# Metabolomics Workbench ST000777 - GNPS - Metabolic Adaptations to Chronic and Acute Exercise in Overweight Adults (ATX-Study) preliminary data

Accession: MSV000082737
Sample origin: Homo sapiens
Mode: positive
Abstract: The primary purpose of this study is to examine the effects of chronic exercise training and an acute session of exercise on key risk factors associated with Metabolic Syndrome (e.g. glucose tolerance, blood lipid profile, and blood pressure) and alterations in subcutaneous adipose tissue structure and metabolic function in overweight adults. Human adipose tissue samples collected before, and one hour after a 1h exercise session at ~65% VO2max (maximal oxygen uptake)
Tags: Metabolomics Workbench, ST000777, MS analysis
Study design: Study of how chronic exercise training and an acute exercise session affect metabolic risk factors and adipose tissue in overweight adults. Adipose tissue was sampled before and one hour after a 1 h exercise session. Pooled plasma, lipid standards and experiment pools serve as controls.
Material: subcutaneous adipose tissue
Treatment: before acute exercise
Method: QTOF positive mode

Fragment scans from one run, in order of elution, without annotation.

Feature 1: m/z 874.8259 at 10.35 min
BIG PEAKS (> 30 %):
575.4984,577.5135,601.5134,603.5279,857.7526
MID-SIZE PEAKS (5–30 %):
263.2364,839.7440
SMALL PEAKS (≤ 5 %):
239.2366,245.2259,265.2522,313.2734,339.2888,573.4852,871.9884

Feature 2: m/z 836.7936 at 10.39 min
BIG PEAKS (> 30 %):
537.4852,563.5005,577.5164
MID-SIZE PEAKS (5–30 %):
549.4850,551.5004,565.5156,591.5315
SMALL PEAKS (≤ 5 %):
239.2357,265.2527,523.4702,535.4676,605.5488,819.7405

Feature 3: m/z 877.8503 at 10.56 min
BIG PEAKS (> 30 %):
577.5151,578.5182,603.5311,604.5346
MID-SIZE PEAKS (5–30 %):
575.5016,576.5046,579.5312,580.5331,606.5491,860.7740
SMALL PEAKS (≤ 5 %):
265.2527,266.2565,605.5496,874.9965

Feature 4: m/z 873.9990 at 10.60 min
BIG PEAKS (> 30 %):
574.4882,575.5027,576.5052,600.5021,856.7462
MID-SIZE PEAKS (5–30 %):
573.4885,577.5182,578.5208,591.5375,599.5053,602.5168,603.5273,838.7332
SMALL PEAKS (≤ 5 %):
599.4842

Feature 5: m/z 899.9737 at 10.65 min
BIG PEAKS (> 30 %):
599.4954,600.5030,601.5165,602.5205,882.7546
MID-SIZE PEAKS (5–30 %):
577.5142,578.5195,603.5367,604.5305,617.5463,864.7527
SMALL PEAKS (≤ 5 %):
263.2342,626.5181,626.5361

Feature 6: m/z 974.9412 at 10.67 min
BIG PEAKS (> 30 %):
88.1140,102.1293
MID-SIZE PEAKS (5–30 %):
89.1174
SMALL PEAKS (≤ 5 %):
116.1447

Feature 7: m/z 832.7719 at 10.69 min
BIG PEAKS (> 30 %):
575.4987,832.7665
MID-SIZE PEAKS (5–30 %):
547.4681,549.4865
SMALL PEAKS (≤ 5 %):
240.2654,577.5098,815.7383

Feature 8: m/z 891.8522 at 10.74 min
BIG PEAKS (> 30 %):
591.5310,592.5342,604.5341,618.5482
MID-SIZE PEAKS (5–30 %):
577.5167,578.5191,589.5146,590.5191,593.5447,594.5519,603.5303,605.5483,606.5522,617.5471

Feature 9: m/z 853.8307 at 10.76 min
BIG PEAKS (> 30 %):
551.4987,552.5040,579.5312,580.5334
MID-SIZE PEAKS (5–30 %):
607.5604,608.5686
SMALL PEAKS (≤ 5 %):
239.2348,523.4745,524.4670,636.5945,780.7510,851.0712

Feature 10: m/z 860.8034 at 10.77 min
BIG PEAKS (> 30 %):
561.5183,563.5366,589.5524,860.7974
MID-SIZE PEAKS (5–30 %):
565.5607,573.4884,575.5020,577.5302,587.5176,587.5416,601.5148,603.5291,843.7666
SMALL PEAKS (≤ 5 %):
537.5272

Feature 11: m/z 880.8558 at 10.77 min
BIG PEAKS (> 30 %):
578.5202,579.5243,580.5350,581.5377,606.5512,607.5545
MID-SIZE PEAKS (5–30 %):
577.5165,605.5471
SMALL PEAKS (≤ 5 %):
550.4894,551.4963,609.5688,635.5853,863.7922,878.0124

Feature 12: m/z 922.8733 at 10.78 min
BIG PEAKS (> 30 %):
922.8695
MID-SIZE PEAKS (5–30 %):
88.1142,577.5240,580.5317,883.7474
SMALL PEAKS (≤ 5 %):
578.5102,579.5386,605.5459,606.5466,747.6176,797.7971,883.7729,883.7850,905.7725

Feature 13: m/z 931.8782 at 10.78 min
BIG PEAKS (> 30 %):
603.5330,604.5360,631.5633,632.5663
MID-SIZE PEAKS (5–30 %):
602.5208,606.5521,630.5524,634.5834,914.8190
SMALL PEAKS (≤ 5 %):
265.2533,601.5142,605.5471,629.5485,633.5795

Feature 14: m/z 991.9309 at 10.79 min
BIG PEAKS (> 30 %):
991.9267
MID-SIZE PEAKS (5–30 %):
102.1289,103.1317,909.7854
SMALL PEAKS (≤ 5 %):
60.0830

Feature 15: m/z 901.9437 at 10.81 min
BIG PEAKS (> 30 %):
601.5139,602.5188,604.5349
MID-SIZE PEAKS (5–30 %):
600.5050,603.5331,884.7704
SMALL PEAKS (≤ 5 %):
263.2349,265.2490,339.2908,599.4933,606.5550,628.5333,866.7653

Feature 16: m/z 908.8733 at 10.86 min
BIG PEAKS (> 30 %):
605.5437,606.5487,607.5538,608.5624,609.5667
MID-SIZE PEAKS (5–30 %):
578.5185,579.5225,634.5799,635.5845
SMALL PEAKS (≤ 5 %):
577.5157,580.5311,604.5347,633.5787,891.8119

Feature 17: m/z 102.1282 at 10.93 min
BIG PEAKS (> 30 %):
60.0844,102.1293
MID-SIZE PEAKS (5–30 %):
58.0677,60.0471,74.1001
SMALL PEAKS (≤ 5 %):
53.0063,57.0760,72.0833

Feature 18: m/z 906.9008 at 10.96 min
BIG PEAKS (> 30 %):
577.5149,605.5455,607.5600,633.5765
MID-SIZE PEAKS (5–30 %):
579.5309,889.8176
SMALL PEAKS (≤ 5 %):
265.2524,267.2680,341.3047,549.4857,603.6198,606.5773,607.1584,903.9489

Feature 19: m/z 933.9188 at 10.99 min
BIG PEAKS (> 30 %):
603.5313,604.5347,605.5467,606.5498,631.5626,632.5659,633.5771,634.5803
MID-SIZE PEAKS (5–30 %):
578.5203,660.5981,916.8349
SMALL PEAKS (≤ 5 %):
577.5173,636.5997,659.5941

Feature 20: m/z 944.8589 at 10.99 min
BIG PEAKS (> 30 %):
944.8566
MID-SIZE PEAKS (5–30 %):
601.5173,631.5567,645.5789,647.5912
SMALL PEAKS (≤ 5 %):
88.1134,573.4901,603.5292,617.5553,629.5419,671.5953,927.8181,927.8647,937.8311

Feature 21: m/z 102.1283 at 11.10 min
BIG PEAKS (> 30 %):
60.0844,102.1291
MID-SIZE PEAKS (5–30 %):
58.0678,60.0477,74.0987
SMALL PEAKS (≤ 5 %):
53.0054,57.0733,72.0835

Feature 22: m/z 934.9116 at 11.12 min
BIG PEAKS (> 30 %):
577.5156,605.5464,633.5775,635.5922,661.6078
MID-SIZE PEAKS (5–30 %):
88.1130,549.4816,604.5339,607.5596,634.5822
SMALL PEAKS (≤ 5 %):
632.5651,636.5979,637.5959,689.6381

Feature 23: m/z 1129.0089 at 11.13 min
BIG PEAKS (> 30 %):
855.7391,1129.0040
MID-SIZE PEAKS (5–30 %):
573.4843,575.5026,577.5159,599.5005,601.5134,603.5312,829.7227
SMALL PEAKS (≤ 5 %):
549.4865,551.5014,857.7541,883.7695,1111.9774

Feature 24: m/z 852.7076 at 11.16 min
BIG PEAKS (> 30 %):
551.5023,552.5037,553.5061,578.5215,579.5253,852.7112
MID-SIZE PEAKS (5–30 %):
549.4829,550.4928,577.5149,607.5662,835.7777
SMALL PEAKS (≤ 5 %):
581.5428,606.5422,607.5424

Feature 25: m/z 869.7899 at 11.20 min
BIG PEAKS (> 30 %):
869.7831
SMALL PEAKS (≤ 5 %):
572.4625,573.4779,574.4742,575.4963,589.4951,613.4895,615.5057,730.7341,796.7870,851.7708,852.7298,866.9886,867.1030

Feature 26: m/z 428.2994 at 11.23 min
BIG PEAKS (> 30 %):
271.1526,428.3001
MID-SIZE PEAKS (5–30 %):
88.1141,102.1289,121.0650,165.0922,299.1505,383.2695
SMALL PEAKS (≤ 5 %):
57.0740,73.0300,93.0684,133.0875,209.1113,277.2212

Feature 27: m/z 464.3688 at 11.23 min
BIG PEAKS (> 30 %):
74.0986,88.1147,343.0194,431.0948,464.3664
MID-SIZE PEAKS (5–30 %):
74.1046,102.1287,149.0239,341.0072,447.1209,447.2393

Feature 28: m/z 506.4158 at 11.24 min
BIG PEAKS (> 30 %):
116.1439
MID-SIZE PEAKS (5–30 %):
88.1157,506.4234
SMALL PEAKS (≤ 5 %):
74.0989,102.1300

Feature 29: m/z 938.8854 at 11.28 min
BIG PEAKS (> 30 %):
938.8792
MID-SIZE PEAKS (5–30 %):
580.5267,608.5591,635.5884,636.5925,637.5970,638.6036,663.6240,665.6248
SMALL PEAKS (≤ 5 %):
577.5162,609.5671,633.5808,634.5690,639.5968

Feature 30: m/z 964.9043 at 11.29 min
BIG PEAKS (> 30 %):
964.9030
MID-SIZE PEAKS (5–30 %):
605.5389,606.5429,662.6099,663.6117,664.6158,665.6251
SMALL PEAKS (≤ 5 %):
577.5056,604.5338,607.5406,634.5894,635.5886,661.6105,666.6334

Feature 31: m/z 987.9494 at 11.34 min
BIG PEAKS (> 30 %):
601.5159,602.5190,687.6241,688.6276,689.6401,690.6427
MID-SIZE PEAKS (5–30 %):
970.8802
SMALL PEAKS (≤ 5 %):
263.2358,604.5331,630.5477,660.5963,716.6581,952.8700,984.7509

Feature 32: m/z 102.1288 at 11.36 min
BIG PEAKS (> 30 %):
60.0846,102.1295
MID-SIZE PEAKS (5–30 %):
58.0686,60.0482,74.0989
SMALL PEAKS (≤ 5 %):
53.0076,57.0723,59.9015,72.0845

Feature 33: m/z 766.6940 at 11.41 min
BIG PEAKS (> 30 %):
549.4915,766.6828
MID-SIZE PEAKS (5–30 %):
467.3649,467.4139,493.3767,493.4233,495.4423,521.4468,521.4753,523.4704,577.5182,581.5427,625.5184
SMALL PEAKS (≤ 5 %):
184.0756

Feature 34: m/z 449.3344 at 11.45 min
BIG PEAKS (> 30 %):
449.3307
MID-SIZE PEAKS (5–30 %):
59.0644,102.1284,390.1597

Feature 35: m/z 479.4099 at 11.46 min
BIG PEAKS (> 30 %):
88.1134
MID-SIZE PEAKS (5–30 %):
89.1169

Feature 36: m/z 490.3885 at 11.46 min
BIG PEAKS (> 30 %):
88.1143,100.1119,490.3835
MID-SIZE PEAKS (5–30 %):
347.2195,473.3425
SMALL PEAKS (≤ 5 %):
55.0555

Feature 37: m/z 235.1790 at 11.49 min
BIG PEAKS (> 30 %):
114.9511,179.1084,235.1755
MID-SIZE PEAKS (5–30 %):
86.0955,118.1262
SMALL PEAKS (≤ 5 %):
86.1018

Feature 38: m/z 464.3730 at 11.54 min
BIG PEAKS (> 30 %):
74.0964,464.3735
MID-SIZE PEAKS (5–30 %):
88.1138,102.1260,343.0209,431.0610,431.0862,447.1091,447.1322
SMALL PEAKS (≤ 5 %):
57.0745,342.0296

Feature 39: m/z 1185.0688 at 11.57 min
BIG PEAKS (> 30 %):
601.5158,1185.0675
MID-SIZE PEAKS (5–30 %):
603.5260,605.5463,883.7686,885.7877
SMALL PEAKS (≤ 5 %):
577.5178,629.5436,631.5606,633.5790,867.7725,902.8103,911.8002,1168.0468

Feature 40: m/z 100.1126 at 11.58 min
BIG PEAKS (> 30 %):
55.0582,83.0880,100.1146
MID-SIZE PEAKS (5–30 %):
53.0456,58.0701
SMALL PEAKS (≤ 5 %):
53.0400

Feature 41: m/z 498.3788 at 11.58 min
BIG PEAKS (> 30 %):
498.3724
MID-SIZE PEAKS (5–30 %):
88.1108,372.9813,403.0210,413.2587,438.2153
SMALL PEAKS (≤ 5 %):
481.3760

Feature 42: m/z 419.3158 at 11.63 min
BIG PEAKS (> 30 %):
127.1553,149.0234,167.0389
MID-SIZE PEAKS (5–30 %):
88.1115,88.1181,89.1145,232.9684,345.1561,419.3157
SMALL PEAKS (≤ 5 %):
71.0891

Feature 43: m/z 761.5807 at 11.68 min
BIG PEAKS (> 30 %):
761.5864
MID-SIZE PEAKS (5–30 %):
184.0697,185.0829,614.1735
SMALL PEAKS (≤ 5 %):
614.1897,614.1992,701.2300,701.2972

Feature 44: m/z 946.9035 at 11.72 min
BIG PEAKS (> 30 %):
647.6306,946.8969
MID-SIZE PEAKS (5–30 %):
88.1132,589.5524,603.5338,649.6491,673.6467,675.6614,929.8831
SMALL PEAKS (≤ 5 %):
575.5000,577.5129,619.6001,645.6160,661.6106

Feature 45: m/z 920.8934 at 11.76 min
BIG PEAKS (> 30 %):
621.6152,647.6270,649.6441
MID-SIZE PEAKS (5–30 %):
88.1135,549.4845,563.5359,577.5200,591.5629,619.5901,633.5793,675.6646,903.8693
SMALL PEAKS (≤ 5 %):
605.5359,623.4950

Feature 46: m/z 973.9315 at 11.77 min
BIG PEAKS (> 30 %):
673.6430,674.6514
MID-SIZE PEAKS (5–30 %):
88.1129,604.5355,605.5482,672.6447,675.6607,676.6567,676.6798,700.6672,956.9013
SMALL PEAKS (≤ 5 %):
601.5310,689.6349,956.8683

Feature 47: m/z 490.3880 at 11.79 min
BIG PEAKS (> 30 %):
100.1134,490.3850
MID-SIZE PEAKS (5–30 %):
88.1159,102.1301,317.1016,407.2187,473.3558
SMALL PEAKS (≤ 5 %):
83.0859,205.9839,222.1145,279.1477,318.1115,391.2800,473.2108

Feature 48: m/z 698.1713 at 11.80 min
BIG PEAKS (> 30 %):
638.1526,698.1735
MID-SIZE PEAKS (5–30 %):
521.1378,594.1665
SMALL PEAKS (≤ 5 %):
498.1496,550.1815,579.1473,656.1590,656.1831

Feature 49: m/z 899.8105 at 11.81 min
BIG PEAKS (> 30 %):
599.5007,600.5045,601.5161,602.5159,882.7559
MID-SIZE PEAKS (5–30 %):
578.5202,603.5288,604.5329,864.7427
SMALL PEAKS (≤ 5 %):
339.2850,577.5133,626.5195

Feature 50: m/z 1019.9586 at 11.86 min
BIG PEAKS (> 30 %):
1019.9626
MID-SIZE PEAKS (5–30 %):
604.5358,605.5392,606.5425,718.6747,719.6797,720.6817
SMALL PEAKS (≤ 5 %):
603.5318,633.5694,634.5746,661.6022,690.6435,717.6645,721.6927

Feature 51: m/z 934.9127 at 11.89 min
BIG PEAKS (> 30 %):
605.5481,633.5787,635.6062,661.6290
MID-SIZE PEAKS (5–30 %):
102.1286,563.5353,577.5145,604.5356,607.5607,634.5835,663.6636,675.6508,852.7065,917.8702

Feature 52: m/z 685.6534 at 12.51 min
BIG PEAKS (> 30 %):
685.6550
MID-SIZE PEAKS (5–30 %):
468.4133
SMALL PEAKS (≤ 5 %):
123.1163,439.3701,440.3778,467.4044,581.5399,649.1104,668.4695

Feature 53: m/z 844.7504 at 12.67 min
BIG PEAKS (> 30 %):
545.4535,547.4696,549.4865,573.4843,599.5003,827.7068
MID-SIZE PEAKS (5–30 %):
571.4679,601.5170,809.6974
SMALL PEAKS (≤ 5 %):
261.2195,523.4684,575.4987,659.5935

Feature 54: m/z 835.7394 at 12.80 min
BIG PEAKS (> 30 %):
835.7472
MID-SIZE PEAKS (5–30 %):
536.4797,562.4915,576.5001,715.4545,776.5783
SMALL PEAKS (≤ 5 %):
535.4656,537.4797,538.4877,561.4826,564.5011,564.5265,575.4977,775.4758

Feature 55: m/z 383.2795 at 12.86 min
BIG PEAKS (> 30 %):
88.1131,222.9034,256.9637,271.1536,300.2108,301.1414,301.2155,322.9062,322.9445,322.9908,323.0157,323.2257,339.0053,339.0268

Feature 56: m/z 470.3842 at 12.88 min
BIG PEAKS (> 30 %):
88.1125,470.3839
MID-SIZE PEAKS (5–30 %):
102.1292,385.1794,409.9937
SMALL PEAKS (≤ 5 %):
59.0664,103.1351,283.1855,285.1686,349.9930,383.2253,393.1877,409.9161,410.1691

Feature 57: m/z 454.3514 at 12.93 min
BIG PEAKS (> 30 %):
413.2648,454.3531
MID-SIZE PEAKS (5–30 %):
88.1130,237.0101
SMALL PEAKS (≤ 5 %):
102.1298,227.0804,263.0190,301.1428,333.0113,393.9926,437.3454

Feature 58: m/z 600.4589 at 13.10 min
BIG PEAKS (> 30 %):
600.4666
MID-SIZE PEAKS (5–30 %):
415.2519
SMALL PEAKS (≤ 5 %):
89.0623,133.0860,177.1118,383.3123,439.3832,583.4306

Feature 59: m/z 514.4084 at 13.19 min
BIG PEAKS (> 30 %):
88.1130,514.4055
MID-SIZE PEAKS (5–30 %):
413.2653

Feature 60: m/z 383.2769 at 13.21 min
BIG PEAKS (> 30 %):
88.1128,322.9887,323.0214,338.9970,383.2762
MID-SIZE PEAKS (5–30 %):
89.1168,121.0682,195.1069,198.9532,244.8820,271.1597,322.9175,322.9422,323.2111

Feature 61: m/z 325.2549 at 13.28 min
BIG PEAKS (> 30 %):
88.1130
MID-SIZE PEAKS (5–30 %):
102.1294,208.1676,223.1092,224.1061,224.1784,238.1545,242.1515,242.1900,264.9805,265.0003
SMALL PEAKS (≤ 5 %):
84.0866,265.9532,283.1744

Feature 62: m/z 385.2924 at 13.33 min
BIG PEAKS (> 30 %):
227.1275,228.1299,255.1201,256.1271,324.9546,324.9866,325.0292,325.0722
MID-SIZE PEAKS (5–30 %):
57.0741,59.0625,73.0297,88.1141,298.1711,325.0062

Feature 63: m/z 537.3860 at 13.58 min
BIG PEAKS (> 30 %):
537.3924
MID-SIZE PEAKS (5–30 %):
281.0522,282.0522,520.1375
SMALL PEAKS (≤ 5 %):
88.1118,416.0230,450.2730,477.2010,504.1013,520.1146

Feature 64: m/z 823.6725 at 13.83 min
BIG PEAKS (> 30 %):
550.4890,823.6758
MID-SIZE PEAKS (5–30 %):
523.4684,524.4741,549.4832,552.5049,577.5179,578.5192
SMALL PEAKS (≤ 5 %):
521.4598,522.4595,551.4912,605.5421,606.5463,763.5615

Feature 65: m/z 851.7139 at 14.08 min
BIG PEAKS (> 30 %):
851.7034
MID-SIZE PEAKS (5–30 %):
551.4987,552.5041,577.5154,578.5192
SMALL PEAKS (≤ 5 %):
549.4853,550.4883,571.4709,579.5239,580.5291,605.5436,606.5468,764.6125,816.6593

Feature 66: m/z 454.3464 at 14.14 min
BIG PEAKS (> 30 %):
413.2663,454.3522
MID-SIZE PEAKS (5–30 %):
88.1137,102.1267,263.0185
SMALL PEAKS (≤ 5 %):
237.0105,437.3600

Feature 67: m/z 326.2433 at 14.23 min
BIG PEAKS (> 30 %):
88.1139,326.2463
MID-SIZE PEAKS (5–30 %):
73.0311,87.0447,107.9655,263.1481,265.9553,265.9925,281.1260,309.1616,309.2113,309.2292
SMALL PEAKS (≤ 5 %):
131.0375,197.1141

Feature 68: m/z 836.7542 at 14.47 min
BIG PEAKS (> 30 %):
836.7628
MID-SIZE PEAKS (5–30 %):
537.4861,549.4852,563.5020,577.5143
SMALL PEAKS (≤ 5 %):
88.1139,551.4997,565.5150,591.5347,651.5227,716.4610,777.5840,819.7361

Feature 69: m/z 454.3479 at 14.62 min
BIG PEAKS (> 30 %):
413.2657
MID-SIZE PEAKS (5–30 %):
88.1132,237.0098,263.0243
SMALL PEAKS (≤ 5 %):
102.1273,227.0802,237.0198,301.1431,334.1433,367.1987,394.0015

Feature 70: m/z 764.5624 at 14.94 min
BIG PEAKS (> 30 %):
579.5315,764.5657
MID-SIZE PEAKS (5–30 %):
102.1285,617.1768
SMALL PEAKS (≤ 5 %):
88.1135,467.4063,491.4066,519.4380,547.4633,616.1754,704.3012

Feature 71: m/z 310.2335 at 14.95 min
BIG PEAKS (> 30 %):
88.1145,293.1779,310.2378
MID-SIZE PEAKS (5–30 %):
107.9674,163.0757,181.0888,205.0738,209.0932,237.1097,250.1784,265.9921,275.1924,293.1212,293.2024

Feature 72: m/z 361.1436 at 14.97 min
BIG PEAKS (> 30 %):
361.1479
MID-SIZE PEAKS (5–30 %):
128.9567,155.9671,164.0682,218.9605,240.9885,243.0625,257.0008,278.9502,300.8788,300.9436,301.0373,342.9380
SMALL PEAKS (≤ 5 %):
300.9619

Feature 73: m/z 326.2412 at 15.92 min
BIG PEAKS (> 30 %):
88.1137,265.9542
MID-SIZE PEAKS (5–30 %):
73.0308,87.0459,107.9665,175.0959,265.9776,266.0010,281.1233,309.1577,309.2182
SMALL PEAKS (≤ 5 %):
57.0729,82.9485,131.0369

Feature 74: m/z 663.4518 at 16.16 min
BIG PEAKS (> 30 %):
663.4440
MID-SIZE PEAKS (5–30 %):
439.1994,495.2612,551.3251,562.4070,576.4181,603.1628,607.3650,607.3926
SMALL PEAKS (≤ 5 %):
88.1135,383.1320,495.2787,547.3304,567.2614

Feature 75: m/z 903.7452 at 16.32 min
BIG PEAKS (> 30 %):
603.5305,604.5345
MID-SIZE PEAKS (5–30 %):
601.5124,602.5161,605.5433,606.5483,886.7863
SMALL PEAKS (≤ 5 %):
265.2515,576.4988,621.4868,623.4988,630.5494

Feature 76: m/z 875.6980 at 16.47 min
BIG PEAKS (> 30 %):
575.5014,576.5043,577.5162,578.5203,601.5136,602.5200
MID-SIZE PEAKS (5–30 %):
603.5298,604.5325,858.7563
SMALL PEAKS (≤ 5 %):
263.2360,574.4891,840.7485

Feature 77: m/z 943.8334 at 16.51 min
BIG PEAKS (> 30 %):
943.8431
SMALL PEAKS (≤ 5 %):
59.0636,88.1133,413.2788,553.4631,599.5012,787.5818,827.6877,879.7380,881.7159,883.5642,883.7573,925.6084

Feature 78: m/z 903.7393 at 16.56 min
BIG PEAKS (> 30 %):
603.5316,604.5353,903.7354
MID-SIZE PEAKS (5–30 %):
602.5193,605.5453,606.5497,886.7889
SMALL PEAKS (≤ 5 %):
265.2518,601.5160,623.4930,630.5441

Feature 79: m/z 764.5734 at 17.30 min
BIG PEAKS (> 30 %):
579.5313,764.5648
MID-SIZE PEAKS (5–30 %):
102.1285,617.1738
SMALL PEAKS (≤ 5 %):
184.0733,340.2817,413.2646,467.4005,519.4297,547.4712,558.1605,575.4823,616.1722

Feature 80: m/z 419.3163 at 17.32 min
BIG PEAKS (> 30 %):
149.0237,232.9659,256.9989,314.9735,358.9441,419.3159
MID-SIZE PEAKS (5–30 %):
88.1106,275.1551,298.9443,298.9782,298.9952,314.9601,336.1725,359.0503

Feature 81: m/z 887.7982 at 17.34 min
BIG PEAKS (> 30 %):
59.0629,587.5015,588.5102,589.5165,589.5268,590.5155,600.5007,602.5251,870.7419
MID-SIZE PEAKS (5–30 %):
631.5126,743.6265,790.5844,827.4626,884.9537

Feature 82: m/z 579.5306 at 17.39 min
BIG PEAKS (> 30 %):
579.5312
SMALL PEAKS (≤ 5 %):
88.1143,415.2770,519.2454,519.2707

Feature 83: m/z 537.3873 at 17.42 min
BIG PEAKS (> 30 %):
537.3918
MID-SIZE PEAKS (5–30 %):
281.0504,282.0556,504.1054
SMALL PEAKS (≤ 5 %):
88.1131,327.9518,416.0417,450.2594,459.2023,477.0991,477.1756,519.2302,520.1307,520.1518

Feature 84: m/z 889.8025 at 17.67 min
BIG PEAKS (> 30 %):
889.7955
MID-SIZE PEAKS (5–30 %):
590.5283
SMALL PEAKS (≤ 5 %):
59.0637,88.1129,589.5144,591.5323,592.5410,601.5168,602.5138,602.5377,603.5453,604.5461,872.7386

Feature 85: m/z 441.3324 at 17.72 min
BIG PEAKS (> 30 %):
380.9514,441.3339
MID-SIZE PEAKS (5–30 %):
59.0640,88.1147,243.0172,259.9341,260.9577,261.0285,276.9447,278.9521,298.9555,321.0493,337.0088,362.9250

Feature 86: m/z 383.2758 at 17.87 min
BIG PEAKS (> 30 %):
88.1135,130.9339,158.9026,164.9217,218.9122,218.9570,262.8840,262.9469,284.8683,322.9076,322.9327,322.9646,322.9785,323.0919

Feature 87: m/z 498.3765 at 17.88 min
BIG PEAKS (> 30 %):
88.1144,372.9624,372.9811
MID-SIZE PEAKS (5–30 %):
317.9044,317.9145,344.9424,385.0139,403.0045,411.2278,438.0448

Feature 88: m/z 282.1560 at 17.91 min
BIG PEAKS (> 30 %):
219.1243,282.1561
MID-SIZE PEAKS (5–30 %):
73.0304,87.0468,88.1169,88.1243,101.9510,131.0763,183.1506,199.1444,240.1719
SMALL PEAKS (≤ 5 %):
84.0842,133.0903

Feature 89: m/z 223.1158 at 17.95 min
BIG PEAKS (> 30 %):
102.9684,149.0249,163.0281,177.0549
MID-SIZE PEAKS (5–30 %):
64.9771,64.9874,75.9468,83.0001,143.0166,145.0119,162.9942,178.8884
SMALL PEAKS (≤ 5 %):
143.0563,178.9357

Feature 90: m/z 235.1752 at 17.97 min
BIG PEAKS (> 30 %):
235.1722
MID-SIZE PEAKS (5–30 %):
86.0982,179.1039,190.9003
SMALL PEAKS (≤ 5 %):
57.0723,98.9753,114.9243,132.9552,175.0293,176.8823,207.8724,216.9420,218.0820,218.1100

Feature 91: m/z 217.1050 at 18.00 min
BIG PEAKS (> 30 %):
217.1050
MID-SIZE PEAKS (5–30 %):
98.9776,157.0206
SMALL PEAKS (≤ 5 %):
114.9262
